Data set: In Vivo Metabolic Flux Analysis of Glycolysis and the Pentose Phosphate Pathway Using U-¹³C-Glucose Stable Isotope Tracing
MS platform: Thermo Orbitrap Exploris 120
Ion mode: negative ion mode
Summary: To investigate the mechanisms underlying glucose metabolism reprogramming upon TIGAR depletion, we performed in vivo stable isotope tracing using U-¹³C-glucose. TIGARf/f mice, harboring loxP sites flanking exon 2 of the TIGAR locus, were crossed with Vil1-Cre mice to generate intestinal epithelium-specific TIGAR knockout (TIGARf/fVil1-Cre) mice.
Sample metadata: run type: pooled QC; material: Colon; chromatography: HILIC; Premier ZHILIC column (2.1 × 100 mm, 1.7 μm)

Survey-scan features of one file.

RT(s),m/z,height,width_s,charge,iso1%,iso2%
33,277.1226,9.5e5,2,-,-,-
33,833.5179,8.9e5,4,-,-,-
33,626.3463,7.8e5,5,-,-,-
33,488.3137,7.5e5,3,-,-,-
33,534.3569,6.9e5,3,-,-,-
33,490.3295,6.4e5,3,-,-,-
33,494.3251,6.0e5,5,-,-,-
33,526.2926,5.5e5,3,-,-,-
33,566.3445,5.3e5,3,-,-,-
33,561.3311,5.0e5,4,-,-,-
33,628.1986,4.9e5,3,-,-,-
33,532.3406,4.7e5,4,-,-,-
33,492.3454,4.3e5,4,-,-,-
33,201.1496,4.2e5,3,-,-,-
33,469.2570,4.1e5,5,-,-,-
33,576.3311,3.5e5,5,-,-,-
33,211.1340,3.5e5,4,-,-,-
33,882.5215,3.1e5,5,-,-,-
33,129.0193,1.4e6,2,-,-,-
33,562.2241,1.1e6,3,-,-,-
33,360.1964,1.0e6,1,-,-,-
33,566.3850,8.4e5,4,-,-,-
33,199.1339,7.1e5,3,-,-,-
33,369.2146,6.0e5,2,-,-,-
33,80.0016,5.2e5,9,-,-,-
33,492.3092,4.8e5,3,-,-,-
33,327.2193,4.1e5,3,-,-,-
33,957.6312,3.8e5,3,-,-,-
33,144.0315,3.8e5,5,-,-,-
33,138.5880,3.6e5,3,-,-,-
33,104.0128,3.2e5,7,-,-,-
33,530.3246,3.2e5,3,-,-,-
33,250.9759,2.9e5,4,-,-,-
34,203.0820,1.7e6,3,-,-,-
34,975.6398,1.5e6,2,1,57,-
34,253.1445,1.5e6,1,-,-,-
34,187.1340,1.4e6,2,-,-,-
34,502.2942,1.4e6,3,1,29,-
34,536.2080,1.3e6,3,1,49,-
34,973.6246,1.2e6,3,1,39,-
34,233.1184,1.1e6,2,-,-,-
34,165.0920,1.1e6,2,-,-,-
34,329.2336,1.1e6,2,-,-,-
34,947.6090,1.0e6,2,1,49,-
34,274.1118,8.7e5,1,-,-,-
34,79.9573,8.3e5,3,-,-,-
34,931.6170,7.0e5,1,-,-,-
34,466.3295,6.8e5,2,-,-,-
34,160.0377,6.5e5,9,-,-,-
34,301.1227,5.8e5,1,-,-,-
34,287.2229,5.5e5,2,-,-,-
34,598.3731,5.2e5,3,-,-,-
34,1001.6566,4.4e5,2,-,-,-
34,832.5342,4.4e5,1,-,-,-
34,1003.6711,4.2e5,3,-,-,-
34,185.1183,3.4e5,2,-,-,-
34,202.0852,3.2e5,4,-,-,-
34,498.2638,3.1e5,3,-,-,-
34,583.1975,2.6e5,6,-,-,-
34,479.2642,2.4e5,4,-,-,-
34,435.2521,2.2e5,14,-,-,-
34,578.2188,1.8e6,3,1,40,-
34,353.2333,1.5e6,2,-,-,-
34,570.3406,8.7e5,3,-,-,-
34,451.1428,8.2e5,2,-,-,-
34,349.2381,7.9e5,1,-,-,-
34,422.2676,5.8e5,2,-,-,-
34,551.2546,5.5e5,3,-,-,-
34,96.0203,5.3e5,10,-,-,-
34,487.3066,4.6e5,4,-,-,-
34,496.3044,4.4e5,4,-,-,-
34,449.3270,4.0e5,2,-,-,-
34,564.2391,3.8e5,4,-,-,-
34,173.9905,3.7e5,2,-,-,-
34,270.1172,3.3e5,2,-,-,-
34,552.2037,1.8e6,2,1,27,-
34,438.3013,1.7e6,2,1,27,-
34,886.6176,9.1e5,3,1,88,-
34,498.2891,7.4e5,3,-,-,-
34,489.3215,6.0e5,3,-,-,-
34,369.2284,4.8e5,2,-,-,-
34,434.2672,3.6e5,4,-,-,-
34,201.0655,2.6e5,6,-,-,-
35,383.2440,7.1e5,5,1,26,-
35,80.9652,3.9e5,2,-,-,-
35,512.2685,9.4e5,3,-,-,-
35,405.2654,6.3e5,6,-,-,-
35,556.3253,6.1e5,19,-,-,-
35,204.1241,5.9e5,3,-,-,-
35,135.0424,3.6e5,2,-,-,-
35,424.2474,2.8e5,2,-,-,-
35,269.2486,2.0e5,11,-,-,-
35,405.2064,1.7e5,7,-,-,-
36,112.0516,5.5e5,26,-,-,-
36,663.3182,2.6e5,3,-,-,-
36,109.0295,2.5e5,3,-,-,-
37,121.0407,2.2e5,3,-,-,-
37,442.2065,2.6e5,39,-,-,-
37,532.3004,2.0e5,11,-,-,-
38,125.0356,3.4e5,5,-,-,-
38,95.0250,2.6e5,3,-,-,-
39,730.3081,4.0e5,14,-,-,-
39,93.0206,1.5e6,2,-,-,-
39,134.8953,8.2e5,3,-,-,-
39,135.0424,3.8e5,2,-,-,-
39,160.0376,3.8e5,3,-,-,-
39,84.9906,3.6e5,6,-,-,-
39,223.0283,2.4e5,17,-,-,-
39,640.2924,2.2e5,13,-,-,-
39,584.3566,2.0e5,12,-,-,-
40,114.9340,5.8e5,10,-,-,-
40,145.0268,4.9e5,3,-,-,-
40,161.0217,4.5e5,2,-,-,-
40,96.0203,3.2e5,2,-,-,-
40,80.0016,3.1e5,5,-,-,-
40,146.0346,3.0e5,2,-,-,-
40,133.0268,2.7e5,4,-,-,-
40,144.0316,2.7e5,3,-,-,-
40,732.3069,2.4e5,13,1,35,-
41,530.3023,4.3e5,22,-,-,-
41,558.3299,1.8e5,15,-,-,-
41,159.9391,3.1e5,31,-,-,-
41,239.0673,2.0e5,77,-,-,-
42,117.9287,1.0e6,7,-,-,-
42,612.2607,6.7e5,22,1,41,-
42,557.3225,4.5e5,15,-,-,-
42,114.9493,2.8e5,32,-,-,-
42,236.1054,2.1e5,11,-,-,-
42,554.2899,2.5e5,5,-,-,-
43,277.0597,2.4e5,7,-,-,-
43,247.0281,2.3e5,4,-,-,-
44,207.0120,2.3e5,7,-,-,-
44,73.0295,5.5e5,20,-,-,-
44,242.0863,2.5e5,7,-,-,-
45,173.9866,2.5e5,3,-,-,-
45,93.0206,1.3e6,3,-,-,-
45,174.0230,4.3e5,5,-,-,-
45,84.9906,3.5e5,2,-,-,-
45,96.0203,3.1e5,3,-,-,-
45,119.0237,2.4e5,3,-,-,-
45,121.0156,2.0e5,3,-,-,-
46,145.0268,3.9e5,3,-,-,-
46,137.0244,3.8e5,4,-,-,-
46,161.0216,3.7e5,3,-,-,-
46,160.0376,3.1e5,3,-,-,-
46,135.0424,2.6e5,3,-,-,-
46,134.8946,1.5e6,23,-,-,-
46,171.1026,4.8e5,10,1,14,-
46,118.9269,2.9e5,14,-,-,-
47,129.0557,1.3e6,2,-,-,-
47,114.9341,4.9e5,3,-,-,-
48,271.9404,2.8e5,11,-,-,-
48,211.9193,2.3e5,9,-,-,-
48,154.9474,2.3e5,7,-,-,-
48,135.8948,1.9e5,9,-,-,-
49,114.9340,6.1e5,2,-,-,-
49,200.0135,3.1e5,6,-,-,-
49,182.0458,2.5e5,4,-,-,-
50,73.0295,4.7e5,11,-,-,-
50,193.9951,1.8e5,5,-,-,-
50,265.1478,1.5e6,5,1,12,5
50,117.9287,1.4e6,5,1,9,-
50,226.9607,3.6e5,3,-,-,-
50,112.0169,3.2e5,2,-,-,-
50,339.1998,3.1e5,29,1,25,-
50,188.0022,2.7e5,2,-,-,-
50,338.9878,2.5e5,2,-,-,-
50,114.9341,6.8e5,5,-,-,-
50,634.3836,5.7e5,3,1,49,7
50,210.9452,5.7e5,3,-,-,-
50,339.9855,5.3e5,3,-,-,-
50,227.9586,4.0e5,4,-,-,-
50,118.9269,3.9e5,8,-,-,-
50,287.9795,3.4e5,3,-,-,-
50,278.9669,3.3e5,3,-,-,-
50,286.9819,3.0e5,3,-,-,-
50,632.3679,3.0e5,3,1,32,-
50,245.0292,2.9e5,3,-,-,-
50,221.0060,2.8e5,5,-,-,-
50,311.1687,2.4e5,14,-,-,-
50,279.9646,2.0e5,2,-,-,-
51,93.0206,1.1e6,2,-,-,-
51,145.0268,4.2e5,2,-,-,-
51,286.9415,3.6e5,2,-,-,-
51,161.0216,3.5e5,2,-,-,-
51,160.0376,3.1e5,2,-,-,-
51,84.9906,2.8e5,2,-,-,-
51,115.0764,2.6e5,5,-,-,-
51,118.0159,2.3e5,2,-,-,-
51,80.0015,2.2e5,3,-,-,-
51,146.0346,2.2e5,2,-,-,-
51,96.0203,2.1e5,2,-,-,-
51,133.0268,2.0e5,2,-,-,-
52,233.8973,1.3e6,2,-,-,-
52,209.8528,7.0e5,2,-,-,-
52,158.9010,4.7e5,2,-,-,-
52,234.8549,3.0e5,2,-,-,-
52,303.9392,1.9e5,2,-,-,-
52,155.9065,1.9e5,2,-,-,-
53,217.0175,5.8e5,4,1,10,-
